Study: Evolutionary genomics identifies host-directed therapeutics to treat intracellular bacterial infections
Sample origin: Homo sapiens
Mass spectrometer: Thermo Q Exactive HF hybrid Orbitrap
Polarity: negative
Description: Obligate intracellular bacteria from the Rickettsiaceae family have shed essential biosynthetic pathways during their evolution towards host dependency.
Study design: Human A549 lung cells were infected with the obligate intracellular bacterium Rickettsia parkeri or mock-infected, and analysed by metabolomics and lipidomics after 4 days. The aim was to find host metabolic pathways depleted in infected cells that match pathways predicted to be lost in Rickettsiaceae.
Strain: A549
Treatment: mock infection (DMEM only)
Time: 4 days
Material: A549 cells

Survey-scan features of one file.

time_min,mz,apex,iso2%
8.64,838.7147,2.9e5,-
8.64,751.6651,2.1e5,-
8.64,805.6253,1.8e5,-
8.65,741.6379,1.6e6,-
8.65,878.6661,1.5e6,24
8.65,717.6523,1.5e6,-
8.65,914.7251,7.9e5,-
8.65,1319.9026,7.6e5,39
8.65,1334.2441,5.4e5,-
8.65,798.3961,4.8e5,-
8.65,926.7246,4.3e5,-
8.65,1065.8122,3.6e5,-
8.65,393.2850,3.1e5,-
8.65,942.8154,2.8e5,-
8.65,882.7258,2.3e5,-
8.65,903.7584,2.0e5,-
8.65,914.6313,1.9e5,-
8.66,762.6250,9.9e5,-
8.66,788.6453,8.3e5,-
8.66,790.6551,6.6e5,-
8.66,980.7386,3.8e5,-
8.66,941.7426,3.6e5,-
8.66,716.6175,2.9e5,-
8.66,1471.9642,2.1e5,-
8.66,744.6174,2.1e5,-
8.67,808.4258,1.0e6,-
8.67,900.7061,3.8e5,-
8.67,805.4266,3.4e5,-
8.67,715.6220,3.1e5,-
8.67,1358.2885,2.5e5,-
8.67,766.6577,2.2e5,-
8.67,772.6534,1.8e5,-
8.67,742.6415,6.7e5,-
8.67,776.6401,4.1e5,-
8.67,810.6191,3.6e5,-
8.67,728.5576,3.0e5,-
8.67,780.6737,2.1e5,-
8.67,870.6240,1.7e5,-
8.68,1367.9002,1.2e6,-
8.68,724.6473,8.1e5,-
8.68,739.6671,7.0e5,-
8.68,940.7393,5.6e5,-
8.68,701.6581,4.7e5,-
8.68,914.7865,3.9e5,-
8.68,730.5568,3.4e5,-
8.68,1010.7853,2.8e5,-
8.68,749.6429,2.7e5,-
8.68,918.7191,2.6e5,-
8.69,718.6737,1.1e6,-
8.69,704.6573,8.0e5,-
8.69,705.6609,6.2e5,-
8.69,672.4565,4.4e5,-
8.69,974.8232,3.6e5,-
8.70,960.8071,4.5e5,-
8.70,946.7921,1.8e5,-
8.70,301.7922,1.0e6,-
8.70,480.4871,8.9e5,-
8.70,401.2909,3.9e5,-
8.70,1409.9538,3.8e5,-
8.71,1476.9215,3.3e5,-
8.71,1010.2835,2.5e5,-
8.71,988.8371,2.4e5,-
8.72,1376.9491,3.5e5,-
8.73,342.9971,2.5e5,-
8.73,343.2479,2.0e5,-
8.73,301.7967,3.9e5,-
8.73,343.2349,2.8e5,-
8.73,1477.9133,1.8e5,-
8.74,685.9660,1.4e6,-
8.74,931.7228,1.8e5,-
8.74,710.9745,1.7e5,-
8.75,342.9839,3.6e5,-
8.75,1443.9313,2.7e5,-
8.75,944.7315,3.1e5,-
8.75,1456.9123,2.8e5,-
8.75,903.7274,2.5e5,-
8.75,1372.7415,2.3e5,-
8.75,1409.8828,2.2e5,-
8.76,916.7397,5.4e5,21
8.76,1475.9139,4.0e5,-
8.77,942.7568,4.2e5,-
8.77,928.7405,3.4e5,-
8.77,1478.8973,1.9e5,-
8.78,876.7086,1.8e5,-
8.79,890.7244,2.1e5,-
8.80,929.7440,1.8e5,-
8.81,698.4723,1.1e6,-
8.81,349.4878,2.5e5,-
8.81,349.7387,2.0e5,-
8.81,349.5015,1.9e5,-
8.82,1435.8953,2.1e5,57
8.82,1469.9483,1.9e5,-
8.82,349.7522,1.7e5,-
8.84,698.9739,1.0e6,-
8.84,301.7949,4.3e5,-
8.84,1482.9283,2.7e5,38
8.84,1402.9636,1.9e5,-
8.84,812.6559,1.4e6,21
8.84,1448.9669,1.1e6,-
8.84,838.6713,9.1e5,17
